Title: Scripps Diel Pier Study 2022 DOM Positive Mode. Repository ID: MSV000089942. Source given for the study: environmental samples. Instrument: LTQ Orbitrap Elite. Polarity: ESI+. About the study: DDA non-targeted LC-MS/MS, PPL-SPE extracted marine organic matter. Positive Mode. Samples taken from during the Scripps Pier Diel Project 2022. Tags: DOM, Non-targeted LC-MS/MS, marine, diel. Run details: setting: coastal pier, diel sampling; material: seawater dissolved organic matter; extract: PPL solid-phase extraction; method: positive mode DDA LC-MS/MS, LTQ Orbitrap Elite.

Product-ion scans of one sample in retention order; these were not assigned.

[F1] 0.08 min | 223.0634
51.9920: 3
54.9432: 3
67.9481: 4
120.8448: 4
135.0437: 4
163.0756: 7
177.0542: 9
181.1213: 4
195.0652: 6
205.0500: 4
205.1220: 7
207.0324: 11
223.0620: 100

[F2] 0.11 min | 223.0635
54.0748: 3
56.9036: 3
113.1030: 3
118.8732: 3
149.0603: 5
149.0959: 3
150.0309: 3
156.9026: 4
163.0759: 5
163.1118: 4
170.9533: 4
177.0550: 6
205.0488: 7
207.0336: 8
223.0616: 100

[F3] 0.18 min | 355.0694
91.0567: 100
104.0080: 3
104.9766: 4
112.0213: 3
114.0729: 11
151.0420: 4
192.0384: 3
199.0748: 4
213.8478: 4
218.1919: 4
268.9768: 26
285.0082: 52
286.9876: 33
303.0188: 40
339.0383: 4
352.9500: 4
355.0682: 70

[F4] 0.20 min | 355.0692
57.9728: 3
86.8969: 4
87.9893: 4
91.0567: 100
94.0872: 4
114.0728: 9
116.8451: 4
126.0802: 4
240.9672: 4
248.9630: 4
248.9831: 4
268.9778: 26
285.0078: 57
286.9881: 37
303.0182: 38
304.9978: 10
314.1202: 4
355.0677: 75

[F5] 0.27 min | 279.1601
71.0161: 28
91.9961: 32
118.1402: 31
143.0522: 29
149.0222: 100
167.0326: 88
174.1141: 28
205.0848: 30
223.8504: 26
233.0794: 31
233.1156: 42
261.1111: 44
279.1587: 47

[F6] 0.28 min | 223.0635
57.8879: 3
59.9443: 4
64.9489: 4
73.9991: 3
106.0769: 4
111.9931: 4
120.9555: 4
123.9118: 3
125.0598: 4
135.0425: 4
135.0791: 4
145.0628: 4
149.0599: 4
163.1110: 5
177.0536: 12
177.0900: 6
189.0044: 4
195.0634: 4
205.0840: 4
207.0321: 6
223.0620: 100

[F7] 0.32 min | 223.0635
103.1123: 3
158.9847: 4
163.0745: 6
177.0533: 6
177.0893: 6
177.1275: 4
181.0468: 7
185.0443: 6
198.9009: 4
203.1499: 4
203.9219: 3
205.0492: 5
205.0846: 7
205.1207: 4
207.0314: 8
223.0620: 100

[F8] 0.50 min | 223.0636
57.0677: 2
89.0943: 3
94.0869: 3
132.9879: 3
135.0805: 3
148.0452: 3
152.1608: 5
163.0375: 6
163.0761: 3
177.0541: 4
177.1276: 3
205.0845: 5
205.1217: 7
207.0325: 8
209.0081: 3
223.0619: 100

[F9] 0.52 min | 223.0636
52.9024: 3
52.9169: 3
60.8984: 4
73.0016: 3
83.9111: 4
112.8554: 3
122.8966: 3
133.0107: 4
135.0794: 4
149.0596: 4
151.0758: 3
163.0386: 4
163.0755: 9
165.1967: 3
177.0535: 7
177.0911: 5
198.1993: 4
205.0491: 8
205.1211: 4
207.0318: 7
223.0620: 100

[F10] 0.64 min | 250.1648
158.1170: 1
159.0653: 1
250.1657: 100

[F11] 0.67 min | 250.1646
91.0533: 2
158.1169: 3
218.1167: 2
232.1151: 6
232.1329: 3
250.1629: 100

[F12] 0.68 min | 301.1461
54.9870: 1
55.0184: 1
58.9735: 1
84.9478: 1
113.0936: 1
150.0001: 1
150.8162: 1
151.0516: 1
163.2097: 1
172.0540: 1
185.0404: 1
213.2475: 1
263.7195: 1
297.9513: 1
301.1455: 100

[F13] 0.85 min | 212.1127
111.9779: 36
134.1798: 34
136.0115: 35
145.0493: 51
149.9845: 62
152.0343: 38
152.0699: 92
163.0598: 81
165.0800: 34
166.0856: 72
170.0622: 37
170.0792: 43
178.8818: 34
180.0641: 50
185.0420: 35
188.9830: 51
194.0437: 38
194.0811: 100

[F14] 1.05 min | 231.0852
128.0697: 1
130.0856: 2
157.0999: 1
161.0587: 1
167.0803: 1
167.9412: 1
171.0797: 1
175.0739: 1
185.0366: 1
185.0943: 1
186.0903: 1
189.0902: 1
195.0758: 1
199.0558: 1
203.0330: 1
203.0661: 2
203.0816: 1
203.1049: 1
213.0684: 2
213.0875: 1
213.1232: 1
231.0829: 100

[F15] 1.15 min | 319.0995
275.1397: 1
291.0974: 1
301.0826: 1
301.1180: 2
301.1512: 1
319.1004: 100

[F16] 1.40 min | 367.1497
144.0802: 19
156.0806: 11
188.0702: 23
202.0859: 19
205.0972: 9
229.0969: 43
230.0806: 89
247.1073: 48
254.0809: 7
258.1119: 17
276.1223: 15
284.0913: 10
294.1325: 7
296.0918: 8
314.1011: 13
321.1085: 14
331.1299: 14
332.1120: 33
349.1035: 27
349.1412: 24
350.1224: 24
367.1522: 100

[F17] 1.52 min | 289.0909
111.0432: 1
186.0220: 1
215.1061: 1
225.0916: 1
229.0968: 1
229.1216: 1
243.0442: 1
243.1131: 1
244.0972: 1
245.0930: 1
245.1276: 1
245.1657: 1
257.1296: 2
261.0880: 1
261.1236: 1
271.0725: 3
271.1071: 3
271.1449: 1
289.0895: 100

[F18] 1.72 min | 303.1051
186.0211: 1
257.0597: 1
257.0905: 1
259.1444: 1
271.0783: 2
271.1279: 1
275.1039: 1
285.0507: 1
285.0868: 1
285.1216: 1
303.1043: 100

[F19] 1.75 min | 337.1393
162.1116: 3
163.1149: 2
263.1029: 1
273.0911: 1
273.1252: 1
275.1391: 1
277.1189: 2
291.0982: 6
291.1345: 3
293.1179: 1
293.1472: 1
301.0811: 1
301.1188: 3
305.1146: 2
305.1499: 1
305.1772: 2
319.0937: 6
319.1303: 23
319.1653: 2
320.0788: 1
320.1142: 2
337.1416: 100

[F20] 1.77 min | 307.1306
219.1132: 1
244.0976: 1
245.1290: 2
246.1124: 1
247.1077: 1
258.1124: 1
261.0893: 2
261.1241: 3
262.1049: 1
263.1042: 1
263.1373: 2
265.1194: 1
271.1091: 1
275.1010: 2
275.1380: 1
279.1000: 1
279.1340: 1
289.0837: 2
289.1177: 17
289.1543: 2
290.1001: 1
307.1304: 100

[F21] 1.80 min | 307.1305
168.0643: 1
219.1121: 1
244.0953: 1
245.1287: 1
247.1085: 2
261.0845: 1
261.1248: 3
262.1064: 1
263.1384: 2
271.1086: 1
275.1019: 1
275.1390: 1
279.0975: 1
279.1336: 2
289.0814: 2
289.1178: 19
289.1527: 2
290.1003: 1
290.1383: 1
307.1287: 100

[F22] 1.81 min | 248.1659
161.0964: 4
175.0750: 3
187.1229: 4
189.0655: 3
189.0905: 4
203.0660: 6
203.0843: 5
203.1188: 6
204.1007: 5
205.0967: 4
205.1328: 6
217.0964: 3
221.0562: 3
221.0963: 7
221.1280: 6
231.0426: 8
231.0802: 12
231.1128: 38
231.1491: 4
232.0945: 5
232.1328: 4
248.1635: 100

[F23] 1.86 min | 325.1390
163.0620: 1
209.0670: 2
237.0871: 2
261.1236: 2
262.1075: 2
263.1049: 2
263.1403: 1
265.0845: 2
265.1186: 2
279.1027: 4
279.1353: 5
280.1194: 5
289.1195: 4
290.1045: 2
293.0787: 2
293.1157: 3
293.1502: 2
307.0949: 6
307.1309: 22
308.1153: 3
310.1512: 2
325.1423: 100

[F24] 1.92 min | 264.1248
85.0244: 1
85.0297: 2
190.0843: 1
204.0656: 1
204.0992: 1
205.0517: 1
218.0795: 1
218.1168: 2
219.1125: 1
220.0959: 1
220.1331: 1
222.1116: 1
228.1014: 1
232.0980: 1
236.0896: 1
245.1281: 1
246.0766: 2
246.1115: 14
246.1486: 1
247.1081: 1
264.1218: 100

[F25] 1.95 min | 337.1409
263.1060: 1
273.1245: 1
274.1081: 1
275.1021: 1
275.1379: 2
277.1195: 1
278.1493: 2
291.0962: 3
291.1325: 4
292.1165: 1
293.1130: 1
293.1488: 1
301.1166: 2
302.1027: 1
305.1129: 2
309.1447: 1
319.0923: 5
319.1278: 20
319.1634: 2
320.1124: 2
320.1592: 2
337.1387: 100

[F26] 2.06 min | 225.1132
165.0546: 1
179.0701: 1
179.0830: 1
197.0946: 1
207.0403: 1
207.0776: 1
207.1134: 2
208.0973: 1
219.0805: 1
225.1105: 100

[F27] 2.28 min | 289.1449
111.0436: 10
205.0852: 4
245.1641: 5
257.1292: 3
271.0708: 100
271.1069: 3

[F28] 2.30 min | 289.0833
245.1640: 2
257.1272: 2
271.0706: 50
271.1094: 2
289.0826: 100

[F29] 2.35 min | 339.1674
226.0817: 17
236.0658: 1
249.1711: 1
267.1811: 4
277.1653: 7
279.1708: 1
293.1152: 1
293.1613: 1
295.1758: 3
303.1358: 1
307.1291: 1
321.1099: 1
321.1516: 6
321.1831: 1
324.1654: 1
339.1634: 100

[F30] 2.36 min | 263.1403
86.0959: 1
203.0831: 1
216.1019: 1
217.0853: 1
217.0977: 1
217.1354: 1
218.1182: 1
219.1133: 1
219.1490: 1
227.0825: 1
231.0795: 1
231.1120: 5
235.0758: 1
235.1097: 1
235.1440: 1
245.0927: 7
245.1277: 11
246.0745: 1
246.1104: 1
263.1384: 100
